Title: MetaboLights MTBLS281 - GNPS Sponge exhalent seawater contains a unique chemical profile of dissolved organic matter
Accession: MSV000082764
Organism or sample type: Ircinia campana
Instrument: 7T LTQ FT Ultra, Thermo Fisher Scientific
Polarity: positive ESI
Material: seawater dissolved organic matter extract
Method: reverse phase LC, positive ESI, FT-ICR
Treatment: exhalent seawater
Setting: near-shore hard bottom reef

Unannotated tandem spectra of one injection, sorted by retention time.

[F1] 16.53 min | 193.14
-----
  118.9421/100
  119.9645/57
-----

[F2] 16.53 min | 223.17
-----
  139.0954/6
  144.9992/5
  147.1130/4
  148.9068/13
  163.0415/82
  165.0204/10
  173.0500/28
  177.0159/25
  181.0937/5
  187.0318/17
  191.0245/5
  195.0414/5
  205.0466/100
-----

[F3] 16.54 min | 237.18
-----
  147.0701/8
  163.1381/8
  165.0520/20
  177.0582/8
  181.0909/4
  191.0333/9
  192.1354/10
  195.0424/6
  201.1150/6
  219.0695/100
-----

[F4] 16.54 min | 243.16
-----
  165.0724/5
  168.9931/18
  173.1974/6
  183.1780/8
  186.9948/6
  197.1233/5
  199.1710/8
  200.0569/4
  201.1524/12
  207.1058/12
  214.9809/15
  224.9955/100
  226.0947/6
-----

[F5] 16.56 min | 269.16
-----
  201.0808/15
  219.2236/6
  223.0538/7
  233.1040/11
  241.0929/4
  251.0416/100
-----

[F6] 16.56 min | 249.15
-----
  137.0734/7
  151.0325/5
  189.0055/11
  192.9677/12
  200.1741/12
  203.0191/11
  205.0691/6
  213.0562/5
  221.1877/6
  231.0980/100
-----

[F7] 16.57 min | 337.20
-----
  151.0096/5
  189.1094/4
  207.0549/6
  209.1456/9
  235.1833/51
  273.1661/5
  277.0370/7
  291.0007/9
  301.1087/17
  305.1401/17
  309.0906/7
  319.1094/100
-----

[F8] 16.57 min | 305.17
-----
  245.1056/7
  259.1541/12
  263.0494/7
  269.2157/13
  277.1334/5
  287.0446/100
  305.1677/6
-----

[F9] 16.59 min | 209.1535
-----
  109.0803/5
  120.9652/5
  135.0734/5
  138.8843/7
  149.0137/14
  163.1132/15
  166.9844/6
  173.0306/25
  181.2112/8
  191.0566/100
  192.0710/6
-----

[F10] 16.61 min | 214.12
-----
  127.9730/4
  153.9277/6
  156.0928/7
  158.0601/8
  168.1122/20
  171.1085/10
  172.0467/13
  172.9292/23
  178.1208/8
  181.9988/9
  183.1335/5
  195.0271/7
  196.0817/100
  197.0618/22
  199.1962/9
-----

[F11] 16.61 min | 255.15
-----
  136.9412/7
  161.1291/6
  163.0803/4
  171.0237/5
  179.1927/10
  187.0841/6
  194.9622/11
  205.1020/5
  208.9779/9
  213.1589/7
  218.9906/10
  227.0551/13
  236.1172/5
  237.0707/100
  238.1817/4
-----

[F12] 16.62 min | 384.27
-----
  192.1285/99
  193.1308/100
  303.1048/8
  323.2057/5
  338.1814/13
  338.9507/11
  342.3897/4
  348.4300/6
  349.1963/9
  356.1389/5
  366.1823/63
  367.1346/32
-----

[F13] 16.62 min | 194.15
-----
  118.9967/44
  119.9092/100
  120.9482/47
-----

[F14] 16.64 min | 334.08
-----
  271.1021/18
  272.0859/7
  315.1153/100
  316.0753/44
-----

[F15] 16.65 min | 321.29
-----
  130.0486/19
  257.2403/8
  261.1394/8
  275.1075/21
  277.2173/7
  285.1062/20
  303.1141/100
  304.0584/5
-----

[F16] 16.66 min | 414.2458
-----
  192.0517/63
  223.0645/100
  396.2137/16
  397.0074/6
-----

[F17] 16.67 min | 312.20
-----
  252.2315/13
  266.2849/20
  266.9747/96
  270.0273/12
  271.2053/11
  276.1581/8
  283.9359/8
  294.0738/100
  295.0566/11
  296.1401/6
-----

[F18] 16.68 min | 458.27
-----
  249.1093/13
  266.9928/63
  374.9452/6
  378.3116/5
  393.0086/6
  394.1991/8
  395.1417/15
  401.1194/5
  411.1828/12
  412.1186/9
  412.9485/29
  414.4147/5
  415.2672/8
  421.2152/12
  422.1778/13
  422.8639/6
  426.2416/8
  430.2026/4
  439.1948/24
  440.1768/100
  441.1722/32
  442.1048/4
-----

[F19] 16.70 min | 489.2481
-----
  177.0867/5
  200.0627/8
  223.0358/12
  249.1201/41
  267.0391/100
  443.2101/5
  453.2061/6
  471.1303/44
  472.1345/5
-----

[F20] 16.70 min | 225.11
-----
  163.0341/30
  164.0874/100
  164.9990/72
  172.0793/9
  173.1355/12
  177.0444/6
  178.0812/32
  179.0741/21
  206.0502/61
  207.0823/42
-----

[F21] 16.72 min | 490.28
-----
  201.1095/7
  205.1879/5
  211.0368/4
  223.0793/15
  224.2403/7
  249.0652/34
  250.1140/33
  266.9911/93
  268.0547/96
  273.0096/4
  285.0952/5
  286.0730/5
  337.2524/4
  363.1941/14
  409.1135/4
  412.3679/4
  415.9997/7
  426.2959/7
  427.2576/10
  428.4342/5
  430.1848/7
  436.2728/5
  444.2087/12
  445.3085/4
  446.0558/9
  446.8409/4
  447.4464/4
  454.2263/24
  455.2007/26
  457.9519/5
  462.2215/5
  463.2935/9
  471.3575/18
  472.1616/100
  472.9147/37
  473.4174/18
-----

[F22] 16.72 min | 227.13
-----
  98.8863/10
  100.9923/6
  104.8541/4
  123.0318/13
  136.9793/10
  144.9797/5
  146.9419/8
  155.0093/11
  165.0501/27
  165.9981/11
  167.0584/37
  167.9678/8
  171.1938/6
  180.9499/17
  183.0766/7
  184.9982/8
  191.0962/17
  194.9918/5
  199.2154/16
  207.0497/4
  209.0492/100
-----

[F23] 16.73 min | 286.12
-----
  150.1840/6
  151.0431/4
  166.9288/7
  202.1814/4
  214.2222/4
  216.0859/4
  224.2518/4
  226.1127/12
  226.9719/13
  228.1838/4
  234.1662/9
  240.0333/11
  241.0036/13
  241.8729/6
  244.0439/6
  250.1827/13
  254.2316/10
  256.2143/6
  258.2466/19
  267.1192/16
  268.0594/100
  269.1147/21
  271.1516/5
-----

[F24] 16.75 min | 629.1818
-----
  303.1788/5
  411.3684/8
  448.7432/12
  482.5002/8
  485.1474/5
  501.0110/7
  524.5776/5
  563.5814/4
  567.1885/6
  574.0948/9
  575.2766/5
  581.3455/6
  583.2538/6
  585.3276/12
  591.6006/8
  593.1151/26
  602.2512/4
  610.2947/25
  611.1375/100
-----

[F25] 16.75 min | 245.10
-----
  156.9096/7
  161.0745/7
  163.1508/4
  175.0341/6
  185.0475/12
  186.9547/6
  189.0759/11
  199.1391/25
  203.1348/38
  205.1213/7
  217.1199/30
  226.0905/10
  227.0591/100
  227.9832/15
-----

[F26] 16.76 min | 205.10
-----
  162.9881/55
  171.1289/5
  172.0988/14
  177.0791/100
  187.0367/5
-----

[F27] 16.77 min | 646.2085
-----
  271.1491/6
  321.0853/7
  447.4086/8
  449.1441/28
  466.9424/12
  480.4866/7
  482.9786/7
  502.1571/6
  547.1742/9
  565.5117/7
  566.0651/8
  581.3748/10
  583.3074/6
  587.9581/6
  600.1845/16
  601.2362/14
  602.4376/6
  604.2823/4
  609.5989/16
  610.8599/61
  611.4019/10
  615.1362/6
  627.1761/74
  628.2737/100
  629.0510/36
  629.6262/9
-----

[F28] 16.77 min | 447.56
-----
  163.0775/9
  164.9777/8
  223.1004/89
  224.0280/36
  225.1360/100
  401.1001/5
  411.1693/13
  429.0464/59
  430.2057/7
-----

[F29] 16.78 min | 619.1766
-----
  177.1529/6
  223.1547/28
  227.0012/5
  353.1298/4
  378.6860/7
  397.1619/90
  408.3943/5
  482.8871/5
  519.0541/10
  522.0604/4
  531.1606/5
  539.3481/9
  545.3900/5
  555.2968/5
  557.4868/10
  561.0662/5
  573.1225/12
  575.1160/11
  578.9171/5
  581.9939/11
  583.2454/27
  583.9111/5
  586.5544/7
  600.1502/32
  601.1478/100
  602.0074/4
-----

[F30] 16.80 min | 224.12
-----
  150.9797/4
  163.0030/100
  164.0499/30
  172.0690/10
  177.0009/29
  178.0204/10
  205.1038/50
  206.0166/20
-----

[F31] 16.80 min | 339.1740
-----
  309.1343/8
  321.0765/13
  323.1209/5
  324.1596/100
  325.1239/20
-----

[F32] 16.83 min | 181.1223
-----
  94.9382/14
  106.9451/19
  120.9448/11
  122.9606/10
  124.9712/5
  134.9862/100
  137.0218/5
  139.0086/13
  144.9837/21
  153.0621/6
  163.0947/84
-----

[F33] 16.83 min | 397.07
-----
  159.0388/5
  164.0111/41
  175.0844/9
  178.0574/13
  191.0287/6
  251.0591/41
  252.1176/48
  275.8668/9
  319.1762/4
  333.1353/9
  351.2570/9
  353.1713/4
  361.1005/5
  378.1951/11
  378.9756/100
-----

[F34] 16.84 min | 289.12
-----
  191.1687/4
  211.0640/4
  229.0984/7
  231.0979/6
  233.0515/8
  243.0419/11
  245.0994/6
  253.0456/12
  261.1501/6
  270.0807/8
  271.1228/100
-----

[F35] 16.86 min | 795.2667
-----
  237.1706/7
  325.1649/6
  353.3289/6
  395.0394/7
  419.3866/8
  458.4451/5
  489.2592/6
  518.1483/10
  532.8716/6
  571.2249/13
  577.0562/8
  601.3207/7
  621.2508/21
  631.0927/10
  645.3649/7
  649.3355/8
  666.7509/9
  668.1553/19
  669.4688/10
  681.2950/23
  691.2457/9
  706.0022/10
  707.3007/15
  712.6478/10
  713.2023/7
  715.4210/6
  718.3675/8
  727.2198/9
  731.1830/10
  733.3604/12
  759.3407/26
  759.9936/21
  763.2306/20
  776.4615/61
  777.1491/100
  777.8770/20
-----

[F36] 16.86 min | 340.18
-----
  207.9079/8
  267.0556/17
  276.1291/8
  280.2118/5
  293.9864/6
  295.0999/12
  297.1928/7
  298.2183/6
  310.2111/12
  322.1990/54
  323.0524/31
  324.0965/34
  325.1490/100
  326.1036/9
-----

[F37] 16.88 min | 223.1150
-----
  151.0342/5
  163.0323/100
  172.0644/10
  177.0330/27
  205.0706/51
-----

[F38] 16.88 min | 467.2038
-----
  245.0647/100
  431.2330/9
  448.1548/13
  449.1035/41
  450.0006/6
-----

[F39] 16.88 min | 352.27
-----
  130.0677/89
  288.2727/5
  292.0673/5
  306.0414/21
  307.0806/10
  308.0679/4
  309.0695/5
  316.1666/19
  317.0324/5
  334.1341/100
  335.0201/34
-----

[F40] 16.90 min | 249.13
-----
  177.0388/32
  189.1036/10
  190.9783/6
  193.0200/52
  199.1356/6
  200.0863/41
  203.0548/8
  205.0197/100
  219.0122/13
  221.0531/11
  230.9875/51
-----
